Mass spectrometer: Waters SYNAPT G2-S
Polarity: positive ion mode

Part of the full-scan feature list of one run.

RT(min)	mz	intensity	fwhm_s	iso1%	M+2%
0.16	389.394	4.8e2	31	-	-
0.39	802.243	7.4e2	22	-	-
0.39	570.594	5.6e2	15	-	-
0.48	516.542	5.8e2	5	-	-
0.51	780.147	1.2e3	10	-	-
0.51	707.124	9.4e2	14	-	-
0.55	439.172	8.7e2	6	-	-
0.57	287.090	2.5e3	7	-	-
0.57	794.719	7.4e2	5	-	-
0.57	429.086	4.9e2	9	-	-
0.59	179.143	2.7e3	5	-	-
0.59	835.235	2.5e3	6	53	-
0.59	161.132	2.2e3	4	-	-
0.59	257.117	1.7e3	3	-	-
0.59	243.065	1.6e3	4	-	-
0.59	762.214	1.5e3	13	32	-
0.59	224.164	1.1e3	3	-	-
0.59	613.177	8.4e2	20	-	-
0.59	189.163	5.4e2	8	-	-
0.61	259.095	2.2e3	3	-	-
0.61	127.039	1.7e3	6	-	-
0.61	175.095	1.7e3	6	-	-
0.61	139.111	1.4e3	6	-	-
0.61	146.095	1.4e3	7	-	-
0.61	279.232	7.4e2	4	-	-
0.61	179.070	6.8e2	4	-	-
0.61	217.158	5.6e2	4	-	-
0.63	181.064	2.5e3	7	-	-
0.63	152.061	2.1e3	6	-	-
0.63	164.106	1.9e3	7	-	-
0.63	206.153	1.7e3	4	-	-
0.63	212.106	1.3e3	4	-	-
0.63	197.058	1.2e3	5	-	-
0.63	267.122	1.1e3	7	-	-
0.63	192.081	9.5e2	6	-	-
0.63	248.164	8.6e2	6	-	-
0.63	296.257	6.1e2	6	-	-
0.64	237.054	2.2e3	8	-	-
0.64	107.085	2.1e3	8	-	-
0.64	277.046	1.9e3	4	-	-
0.64	125.096	1.6e3	7	-	-
0.64	137.132	1.1e3	4	-	-
0.66	112.075	2.7e3	5	-	-
0.66	177.054	2.0e3	14	-	-
0.66	333.170	1.8e3	4	-	-
0.66	351.178	1.3e3	3	-	-
0.66	263.127	1.3e3	10	-	-
0.66	267.157	1.3e3	6	-	-
0.66	317.174	1.1e3	6	-	-
0.66	277.179	9.0e2	5	-	-
0.66	161.081	7.1e2	6	-	-
0.66	375.179	7.1e2	5	-	-
0.66	337.235	6.4e2	6	-	-
0.66	155.070	6.0e2	8	-	-
0.66	218.082	5.6e2	7	-	-
0.68	153.054	2.6e3	5	-	-
0.68	165.054	2.2e3	4	-	-
0.68	158.060	1.8e3	7	-	-
0.68	265.142	1.3e3	7	-	-
0.68	365.194	1.1e3	7	-	-
0.68	159.090	1.0e3	4	-	-
0.68	103.054	8.7e2	8	-	-
0.68	275.164	8.6e2	6	-	-
0.68	220.134	7.9e2	5	-	-
0.68	319.226	7.6e2	7	-	-
0.68	221.081	7.5e2	10	-	-
0.68	172.097	7.3e2	5	-	-
0.68	251.127	7.1e2	8	-	-
0.68	315.048	6.9e2	7	-	-
0.68	308.184	6.4e2	5	-	-
0.68	333.204	6.1e2	9	-	-
0.68	291.158	5.8e2	7	-	-
0.68	159.080	5.1e2	9	-	-
0.68	119.048	5.0e2	8	-	-
0.68	317.208	4.8e2	8	-	-
0.69	213.111	1.4e3	6	-	-
0.69	353.031	1.4e3	5	-	-
0.69	117.056	1.3e3	6	-	-
0.69	133.075	1.1e3	5	-	-
0.69	613.184	7.6e2	8	-	-
0.71	133.051	2.0e3	5	-	-
0.71	265.098	2.0e3	4	-	-
0.73	193.169	2.3e3	3	-	-
0.73	259.096	2.1e3	5	-	-
0.75	139.086	2.5e3	5	-	-
0.75	165.102	2.3e3	7	-	-
0.75	150.054	2.0e3	9	-	-
0.75	163.086	1.7e3	9	-	-
0.75	151.086	1.5e3	10	-	-
0.75	182.116	1.1e3	12	-	-
0.76	206.081	2.6e3	6	-	-
0.76	195.112	2.4e3	5	-	-
0.76	195.149	2.4e3	4	-	-
0.76	345.169	2.0e3	3	-	-
0.76	210.112	2.0e3	8	-	-
0.76	181.133	1.9e3	6	-	-
0.76	165.067	1.9e3	5	-	-
0.76	138.091	1.6e3	9	-	-
0.76	100.075	1.6e3	5	-	-
0.76	222.112	1.6e3	9	-	-
0.76	179.117	1.4e3	8	-	-
0.76	152.081	1.4e3	9	-	-
0.76	157.101	1.3e3	13	-	-
0.76	147.092	1.2e3	10	-	-
0.76	193.132	1.1e3	8	-	-
0.76	226.107	1.0e3	42	-	-
0.76	249.123	9.7e2	8	-	-
0.76	178.122	8.5e2	10	-	-
0.76	215.107	6.4e2	10	-	-
0.78	114.066	2.7e3	5	-	-
0.78	159.116	2.6e3	5	-	-
0.78	223.132	2.6e3	3	-	-
0.78	205.122	2.6e3	5	-	-
0.78	147.116	2.6e3	6	-	-
0.78	128.062	2.5e3	4	-	-
0.78	150.091	2.5e3	7	-	-
0.78	131.085	2.4e3	5	-	-
0.78	247.133	2.4e3	6	-	-
0.78	235.133	2.4e3	11	-	-
0.78	115.054	2.4e3	4	-	-
0.78	132.080	2.3e3	9	-	-
0.78	249.148	2.3e3	7	-	-
0.78	276.123	2.3e3	4	-	-
0.78	193.098	2.3e3	4	-	-
0.78	251.138	2.3e3	4	-	-
0.78	235.169	2.2e3	5	-	-
0.78	277.105	2.2e3	5	-	-
0.78	149.071	2.2e3	4	-	-
0.78	187.147	2.2e3	7	-	-
0.78	207.100	2.2e3	8	-	-
0.78	194.081	2.1e3	5	-	-
0.78	201.126	2.1e3	8	-	-
0.78	233.152	2.1e3	8	-	-
0.78	161.132	2.1e3	4	-	-
0.78	407.202	2.1e3	5	-	-
0.78	163.075	2.1e3	6	-	-
0.78	165.127	2.1e3	6	-	-
0.78	125.059	2.1e3	5	-	-
0.78	284.111	2.0e3	5	-	-
0.78	233.116	2.0e3	5	-	-
0.78	151.075	2.0e3	6	-	-
0.78	221.153	2.0e3	7	-	-
0.78	245.116	2.0e3	7	-	-
0.78	240.122	2.0e3	5	-	-
0.78	192.102	2.0e3	30	-	-
0.78	224.091	2.0e3	31	-	-
0.78	189.102	2.0e3	6	-	-
0.78	193.121	2.0e3	4	-	-
0.78	217.121	2.0e3	5	-	-
0.78	225.123	1.9e3	9	-	-
0.78	191.081	1.9e3	5	-	-
0.78	167.070	1.9e3	8	-	-
0.78	222.148	1.9e3	7	-	-
0.78	141.069	1.9e3	8	-	-
0.78	185.130	1.9e3	9	-	-
0.78	240.159	1.9e3	13	-	-
0.78	203.142	1.9e3	5	-	-
0.78	185.095	1.8e3	8	-	-
0.78	194.117	1.7e3	14	-	-
0.78	236.091	1.7e3	13	-	-
0.78	177.091	1.7e3	10	-	-
0.78	120.080	1.7e3	8	-	-
0.78	220.107	1.7e3	6	-	-
0.78	171.115	1.7e3	8	-	-
0.78	206.117	1.7e3	9	-	-
0.78	199.145	1.6e3	9	-	-
0.78	265.179	1.6e3	12	-	-
0.78	236.127	1.6e3	7	-	-
0.78	224.128	1.6e3	15	-	-
0.78	187.111	1.6e3	6	-	-
0.78	147.080	1.6e3	7	-	-
0.78	279.157	1.5e3	12	-	-
0.78	347.183	1.5e3	10	-	-
0.78	163.039	1.5e3	5	-	-
0.78	252.123	1.5e3	9	-	-
0.78	126.091	1.5e3	5	-	-
0.78	232.096	1.5e3	9	-	-
0.78	245.152	1.5e3	11	-	-
0.78	219.112	1.4e3	9	-	-
0.78	306.133	1.4e3	6	-	-
0.78	248.127	1.4e3	10	-	-
0.78	129.069	1.4e3	5	-	-
0.78	149.132	1.4e3	13	-	-
0.78	143.085	1.4e3	5	-	-
0.78	161.096	1.4e3	16	-	-
0.78	135.092	1.4e3	8	-	-
0.78	117.070	1.4e3	4	-	-
0.78	244.097	1.3e3	9	-	-
0.78	261.147	1.3e3	8	-	-
0.78	153.102	1.3e3	26	-	-
0.78	288.123	1.3e3	8	-	-
0.78	109.065	1.3e3	9	-	-
0.78	141.102	1.3e3	13	-	-
0.78	221.116	1.2e3	5	-	-
0.78	186.057	1.2e3	13	-	-
0.78	248.091	1.1e3	12	-	-
0.78	145.064	1.1e3	5	-	-
0.78	250.108	1.1e3	8	-	-
0.78	147.044	1.1e3	13	-	-
0.80	251.149	2.6e3	7	-	-
